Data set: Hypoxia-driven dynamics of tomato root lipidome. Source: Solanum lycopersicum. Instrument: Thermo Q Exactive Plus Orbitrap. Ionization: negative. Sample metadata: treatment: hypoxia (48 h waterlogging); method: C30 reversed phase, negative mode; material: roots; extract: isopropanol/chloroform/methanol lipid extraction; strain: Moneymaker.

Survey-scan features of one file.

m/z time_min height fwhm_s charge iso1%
241.7579 30.56 5.6e4 86 - -
119.1065 30.59 1.5e5 724 - -
194.8532 30.59 6.2e4 89 - -
359.1900 30.61 2.9e5 573 - -
397.1633 30.61 8.2e4 97 1 24
112.9976 30.61 7.5e4 28 - -
422.1857 30.61 6.3e4 120 - -
319.8174 30.61 5.3e4 154 - -
181.8368 30.64 4.7e5 152 - -
112.9458 30.64 2.1e5 8 - -
139.0058 30.64 8.0e4 190 - -
112.9908 30.64 5.9e4 68 - -
162.8381 30.67 2.0e5 109 - -
200.8050 30.70 6.9e4 97 - -
218.8169 30.72 2.6e5 156 - -
113.0232 30.75 3.1e5 18 - -
183.8338 30.75 1.7e5 118 - -
112.9719 30.75 6.4e4 18 - -
222.0439 30.78 5.3e4 198 - -
112.9801 30.80 2.3e5 24 - -
277.8214 30.80 1.9e5 136 - -
112.9807 30.83 2.4e5 21 - -
112.9448 30.83 2.3e5 19 - -
163.1117 30.86 7.9e4 206 - -
166.0501 30.86 6.6e4 615 - -
215.1286 30.86 5.7e4 170 - -
145.0496 30.88 4.0e5 23 - -
165.9782 30.88 7.9e4 113 - -
158.8921 30.88 6.3e4 19 - -
417.2301 30.88 5.4e4 112 - -
275.8243 30.94 5.5e5 154 - -
220.8139 30.94 2.6e5 138 - -
183.0656 30.94 7.0e4 375 - -
215.0095 30.97 7.0e4 99 - -
385.2661 31.05 5.6e4 105 - -
427.2855 31.07 6.0e4 156 - -
242.0822 31.10 8.6e4 326 - -
113.0241 31.13 2.0e5 18 - -
595.8616 31.13 5.6e4 83 - -
121.0282 31.15 3.5e5 308 - -
194.0817 31.18 3.8e5 678 - -
124.9901 31.18 1.4e5 626 - -
353.2125 31.21 2.8e5 634 - -
112.9802 31.21 2.7e5 37 - -
232.9865 31.24 1.9e5 519 - -
257.8568 31.24 9.1e4 97 - -
112.9974 31.24 6.4e4 21 - -
207.1386 31.26 3.1e5 617 - -
499.4357 31.26 6.3e4 461 - -
439.8214 31.29 6.5e4 167 - -
111.0074 31.34 6.9e4 604 - -
222.8109 31.37 9.8e4 105 - -
158.8921 31.37 7.2e4 26 - -
163.0028 31.37 5.6e4 219 - -
583.5298 31.37 5.6e4 180 - -
145.0496 31.40 4.0e5 71 - -
381.9589 31.45 5.4e4 57 - -
112.9805 31.48 2.6e5 34 - -
225.0613 31.48 1.2e5 871 - -
201.0763 31.48 7.1e4 827 - -
197.0814 31.51 6.8e4 92 - -
527.4669 31.53 9.0e4 519 1 50
481.8840 31.53 6.7e4 76 - -
157.0497 31.59 1.5e5 1280 - -
555.4983 31.59 8.0e4 138 - -
112.9875 31.61 2.5e5 55 - -
112.9977 31.61 9.7e4 26 - -
313.9715 31.61 6.9e4 118 - -
158.8921 31.64 6.5e4 13 - -
112.9457 31.67 2.6e5 6 - -
279.0724 31.69 7.0e4 60 - -
169.0498 31.69 6.7e4 264 - -
112.9802 31.72 2.6e5 23 - -
138.0185 31.75 4.4e5 28 - -
113.0229 31.78 3.6e5 18 - -
211.8458 31.78 5.5e4 32 - -
158.8921 31.80 6.4e4 8 - -
112.9976 31.83 7.1e4 10 - -
161.0446 31.86 5.5e4 157 - -
112.9804 31.88 2.8e5 57 - -
158.8921 31.94 8.7e4 13 - -
112.9449 31.99 2.6e5 18 - -
112.9976 31.99 8.7e4 21 - -
239.1288 31.99 8.4e4 333 - -
113.0228 32.05 3.3e5 11 - -
112.9809 32.07 2.6e5 16 - -
138.0185 32.10 4.1e5 26 - -
239.0672 32.10 1.1e5 615 - -
483.1959 32.10 7.1e4 294 1 45
527.8739 32.13 2.1e5 297 - -
408.1724 32.24 5.8e4 219 - -
211.8458 32.26 5.5e4 37 - -
112.9975 32.29 8.4e4 13 - -
149.0234 32.29 7.0e4 148 - -
113.0238 32.32 3.3e5 8 - -
528.8747 32.32 9.1e4 245 - -
155.0340 32.32 5.9e4 29 - -
159.1017 32.34 7.2e4 138 - -
158.8921 32.37 7.8e4 11 - -
113.0229 32.42 3.7e5 13 - -
368.9618 32.45 6.7e4 435 - -
187.0605 32.51 5.2e4 237 - -
112.9450 32.53 2.8e5 16 - -
112.9976 32.56 7.0e4 13 - -
158.8917 32.56 6.6e4 11 - -
103.0387 32.59 2.6e5 674 - -
112.9805 32.64 3.0e5 37 - -
112.9909 32.67 7.3e4 44 - -
112.9803 32.72 2.8e5 26 - -
113.0239 32.72 2.6e5 15 - -
112.9458 32.75 2.9e5 28 - -
225.8971 32.75 6.0e4 49 - -
294.1796 32.83 7.8e4 279 - -
460.8873 32.86 7.6e4 341 - -
459.8867 32.94 1.7e5 339 - -
113.0229 32.97 3.7e5 16 - -
128.0341 32.97 8.2e4 537 - -
114.9885 33.02 2.3e5 355 - -
112.9802 33.05 2.7e5 37 - -
112.9977 33.07 9.1e4 13 - -
112.9810 33.15 2.9e5 21 - -
112.9444 33.15 2.6e5 13 - -
158.8922 33.18 9.2e4 39 - -
103.0387 33.32 2.7e5 57 - -
207.8363 33.32 1.8e5 437 - -
112.9975 33.40 9.1e4 7 - -
158.8921 33.43 8.5e4 13 - -
205.8392 33.56 1.7e5 446 - -
113.0245 33.56 1.4e5 18 - -
158.8921 33.56 7.6e4 10 - -
112.9802 33.61 3.1e5 32 - -
112.9804 33.64 2.6e5 29 - -
112.9974 33.64 8.1e4 21 - -
158.8921 33.72 9.3e4 15 - -
112.9976 33.75 9.7e4 23 - -
173.1175 33.75 8.5e4 389 - -
209.8334 33.83 6.2e4 156 - -
138.0185 33.86 4.2e5 151 - -
112.9446 33.86 2.5e5 29 - -
413.8967 33.86 1.6e5 458 - -
656.3390 33.94 5.7e4 132 - -
158.8922 34.07 9.5e4 21 - -
190.9999 34.07 5.8e4 123 - -
112.9907 34.10 8.2e4 80 - -
113.0239 34.13 2.5e5 7 - -
112.9457 34.18 2.9e5 18 - -
112.9976 34.18 9.0e4 16 - -
112.9446 34.29 2.4e5 15 - -
158.8921 34.32 9.1e4 16 - -
112.9804 34.37 3.0e5 36 - -
112.9875 34.37 3.0e5 130 - -
113.0229 34.48 3.9e5 32 - -
473.1828 34.48 1.4e5 508 - -
114.9885 34.62 2.2e5 80 - -
158.9901 34.67 5.5e4 226 - -
112.9975 34.72 1.2e5 11 - -
158.8922 34.72 1.1e5 21 - -
112.9720 34.72 7.2e4 10 - -
438.2095 34.75 2.5e5 441 - -
208.1420 34.83 5.7e4 396 - -
112.9802 34.89 3.0e5 52 - -
113.0234 35.00 4.0e5 41 - -
113.0221 35.02 1.5e5 19 - -
113.0243 35.08 1.5e5 13 - -
112.9459 35.10 3.0e5 29 - -
112.9910 35.13 6.5e4 63 - -
112.9975 35.16 7.7e4 26 - -
138.0185 35.18 3.8e5 18 - -
113.0225 35.29 3.2e5 11 - -
598.1916 35.29 1.1e5 370 - -
212.8453 35.29 5.7e4 209 - -
158.8921 35.35 9.7e4 13 - -
138.0185 35.37 4.2e5 16 - -
112.9806 35.40 3.1e5 49 - -
261.1345 35.40 6.0e4 214 - -
112.9806 35.45 2.9e5 29 - -
113.0232 35.48 3.6e5 16 - -
113.0239 35.54 1.1e5 8 - -
158.8921 35.54 9.5e4 13 - -
112.9991 35.54 7.2e4 13 - -
112.9973 35.67 7.8e4 42 - -
223.0457 35.81 8.7e4 999 - -
113.0229 35.83 3.7e5 16 - -
158.8922 35.83 1.0e5 31 - -
138.0185 35.89 3.9e5 45 - -
453.2263 36.00 7.4e4 161 - -
112.9884 36.10 3.3e5 625 - -
103.0387 36.10 2.8e5 287 - -
215.8682 36.13 5.6e4 62 - -
112.9802 36.21 3.2e5 57 - -
158.8921 36.21 1.0e5 13 - -
211.8458 36.21 5.6e4 28 - -
345.9094 36.24 8.8e4 394 1 22
112.9976 36.29 7.9e4 16 - -
158.8921 36.40 8.7e4 6 - -
112.9974 36.40 7.7e4 11 - -
553.2054 36.48 1.0e5 294 - -
138.0185 36.54 3.7e5 21 - -
112.9807 36.67 3.6e5 65 - -
112.9896 36.67 1.4e5 342 - -
158.8921 36.67 1.0e5 32 - -
112.9444 36.81 2.6e5 44 - -
354.2160 36.94 7.3e4 315 - -
112.9454 36.97 3.1e5 34 - -
138.0185 37.05 4.1e5 110 - -
158.8921 37.05 1.2e5 10 - -
112.9808 37.13 4.3e5 31 - -
112.9976 37.16 8.5e4 23 - -
112.9910 37.16 8.3e4 16 - -
414.8974 37.16 5.3e4 75 - -
112.9463 37.19 2.0e5 11 - -
113.0240 37.29 2.7e5 8 - -
158.8922 37.35 1.0e5 23 - -
113.0230 37.43 3.8e5 18 - -
112.9973 37.46 9.9e4 6 - -
112.9445 37.48 2.8e5 19 - -
121.0282 37.59 3.4e5 128 - -
113.0240 37.65 2.2e5 6 - -
112.9976 37.65 7.4e4 44 - -
137.0345 37.67 6.0e4 133 - -
112.9802 37.73 3.2e5 26 - -
483.2117 37.75 1.4e5 445 - -
384.9356 37.78 4.9e5 399 - -
113.0240 37.86 2.9e5 10 - -
211.8458 37.86 5.7e4 52 - -
500.2018 37.89 7.5e4 388 1 32
112.9806 37.92 3.6e5 23 - -
137.0233 37.92 1.8e5 221 - -
112.9896 38.13 1.3e5 94 - -
158.8921 38.13 1.0e5 11 - -
497.2525 38.13 5.8e4 205 - -
112.9802 38.21 3.0e5 19 - -
112.9808 38.27 3.6e5 19 - -
112.9716 38.27 6.8e4 6 - -
112.9463 38.32 2.6e5 8 - -
113.0241 38.32 2.3e5 6 - -
187.9411 38.32 1.2e5 11 - -
249.9781 38.35 3.4e5 477 - -
597.1891 38.35 2.8e5 390 - -
496.1892 38.35 7.4e4 224 - -
116.9195 38.38 4.5e5 96 - -
238.9321 38.38 4.3e5 39 - -
204.9399 38.38 4.1e5 318 - -
113.0227 38.38 3.8e5 6 - -
232.9298 38.38 3.8e5 16 - -
202.9392 38.38 2.8e5 278 - -
201.9403 38.38 2.5e5 302 - -
198.9412 38.38 2.2e5 307 - -
203.9404 38.38 1.6e5 196 - -
200.9396 38.38 1.6e5 162 - -
206.9420 38.38 1.4e5 360 - -
102.9554 38.38 9.5e4 151 - -
303.9138 38.38 7.4e4 8 - -
178.8876 38.38 6.8e4 11 - -
306.9194 38.38 6.8e4 6 - -
224.9990 38.38 5.7e4 13 - -
264.9346 38.40 2.9e5 6 - -
235.9309 38.40 2.9e5 16 - -
332.9221 38.40 2.2e5 5 - -
452.9232 38.40 1.9e5 5 - -
127.0364 38.40 1.4e5 8 - -
520.9104 38.40 1.4e5 169 - -
400.9095 38.40 1.3e5 5 - -
583.1369 38.40 8.2e4 6 - -
112.9977 38.40 7.4e4 8 - -
195.9915 38.43 3.0e5 6 - -
260.9163 38.43 2.5e5 10 - -
130.9277 38.43 2.5e5 5 - -
117.9235 38.43 1.2e5 5 - -
134.9201 38.43 1.2e5 8 - -
129.9745 38.43 1.1e5 11 - -
262.9119 38.43 1.0e5 8 - -
328.9040 38.43 9.8e4 6 - -
157.0107 38.43 8.8e4 10 - -
329.9017 38.43 8.6e4 8 - -
130.9564 38.43 6.7e4 10 - -
164.9465 38.43 5.8e4 11 - -
157.9000 38.46 4.1e5 6 - -
146.9207 38.46 4.0e5 10 - -
280.8985 38.46 2.8e5 6 - -
261.9143 38.46 2.6e5 14 - -
176.9125 38.46 2.5e5 11 - -
328.8103 38.46 2.4e5 6 - -
226.9623 38.46 2.0e5 6 - -
150.8885 38.46 1.7e5 8 - -
158.9675 38.46 1.1e5 11 - -
159.9819 38.46 9.7e4 11 - -
158.9092 38.46 9.3e4 16 - -
173.8953 38.46 9.3e4 8 - -
643.1792 38.46 6.7e4 11 - -
158.9230 38.46 6.6e4 18 - -
102.9364 38.46 6.4e4 14 - -
188.9491 38.46 5.6e4 10 - -
256.9064 38.48 4.8e5 35 - -
160.9728 38.48 4.4e5 45 1 6
101.9228 38.48 2.7e5 18 - -
213.9103 38.48 2.7e5 27 - -
115.9148 38.48 1.9e5 14 - -
202.8568 38.48 1.8e5 29 - -
161.9176 38.48 1.7e5 14 - -
210.9160 38.48 1.6e5 18 - -
115.9607 38.48 1.6e5 6 - -
351.9073 38.48 1.2e5 5 - -
144.9586 38.48 1.1e5 6 - -
144.8655 38.48 1.1e5 21 - -
158.9815 38.48 1.1e5 30 - -
260.8436 38.48 9.1e4 10 - -
214.9089 38.48 8.4e4 6 - -
132.9273 38.48 7.1e4 14 - -
240.9112 38.48 6.2e4 8 - -
131.9145 38.51 5.5e5 38 1 12
330.8571 38.51 5.3e5 10 1 14
184.8890 38.51 4.5e5 14 - -
162.8925 38.51 4.5e5 22 - -
335.8562 38.51 4.1e5 13 - -
338.8578 38.51 3.8e5 10 1 10
198.8638 38.51 3.5e5 29 - -
260.8991 38.51 3.0e5 30 - -
156.8938 38.51 2.9e5 29 - -
228.8535 38.51 2.8e5 25 - -
236.0827 38.51 2.7e5 29 1 10
192.8898 38.51 2.7e5 18 - -
128.9273 38.51 2.2e5 30 - -
115.9152 38.51 1.8e5 32 - -
164.8945 38.51 1.8e5 39 - -
158.8922 38.51 1.7e5 32 - -
115.9406 38.51 1.4e5 13 - -
197.8560 38.51 1.4e5 11 - -
243.8240 38.51 1.3e5 11 - -
244.8231 38.51 1.2e5 11 - -
201.8490 38.51 9.2e4 8 - -
245.8243 38.51 9.1e4 8 - -
146.8975 38.51 9.0e4 16 - -
415.8815 38.51 8.8e4 6 - -
299.7765 38.51 8.6e4 8 - -
229.8537 38.51 7.1e4 10 - -
212.8490 38.51 6.9e4 18 - -
287.8664 38.51 6.7e4 11 - -
229.9370 38.51 6.6e4 35 - -
115.9265 38.51 5.8e4 11 - -
143.8979 38.51 5.8e4 22 - -
304.8660 38.51 5.4e4 8 - -
188.8870 38.54 4.7e5 16 - -
187.8881 38.54 4.1e5 16 - -
159.8929 38.54 3.1e5 31 - -
160.8917 38.54 3.1e5 34 - -
235.0849 38.54 2.3e5 19 - -
115.8784 38.54 1.8e5 26 - -
246.8238 38.54 1.6e5 13 - -
144.9284 38.54 1.3e5 26 - -
144.9158 38.54 1.0e5 27 - -
237.0803 38.54 9.4e4 13 - -
222.0304 38.54 9.4e4 22 - -
107.9250 38.54 8.7e4 83 - -
242.8233 38.54 8.4e4 10 - -
144.9271 38.54 8.1e4 26 - -
144.8967 38.54 6.7e4 22 - -
248.8258 38.54 6.5e4 10 - -
305.8970 38.54 5.8e4 16 - -
193.8787 38.54 5.7e4 19 - -
189.8883 38.57 2.8e5 16 - -
186.8873 38.57 2.4e5 21 - -
115.9228 38.57 1.5e5 62 - -
116.9677 38.57 1.2e5 34 - -
390.8706 38.57 6.5e4 27 - -
132.9793 38.57 6.5e4 32 - -
132.8720 38.57 6.2e4 32 - -
336.9130 38.57 5.9e4 27 - -
175.8880 38.57 5.5e4 47 - -
145.0496 38.59 5.1e5 476 1 7
186.1129 38.59 3.9e5 22 - -
144.0656 38.59 2.5e5 14 1 9
161.8931 38.59 1.5e5 63 - -
116.0340 38.59 1.1e5 32 - -
193.0274 38.59 9.7e4 19 - -
150.9335 38.59 9.4e4 63 - -
196.8783 38.59 7.5e4 14 - -
159.0389 38.59 7.1e4 35 - -
161.8847 38.59 5.6e4 30 - -
191.8831 38.59 5.6e4 24 - -
132.9724 38.59 5.5e4 27 - -
295.0066 38.62 6.1e4 21 - -
140.8989 38.62 5.5e4 19 - -
147.9201 38.64 5.1e5 76 - -
115.9594 38.64 1.6e5 29 - -
194.8826 38.64 8.2e4 21 - -
148.9380 38.67 2.3e5 46 - -
115.9159 38.67 1.9e5 14 - -
362.8758 38.67 1.5e5 41 1 24
144.9783 38.67 1.1e5 30 - -
103.9299 38.67 7.3e4 35 - -
158.9688 38.67 6.6e4 19 - -
150.9393 38.67 5.5e4 51 - -
196.8848 38.70 5.2e4 38 - -
214.8589 38.72 9.5e4 32 - -
358.8263 38.75 8.7e4 30 - -
203.9362 38.75 6.1e4 66 - -
100.9246 38.78 5.4e5 30 - -
217.8535 38.78 1.8e5 32 - -
116.9238 38.78 1.2e5 21 - -
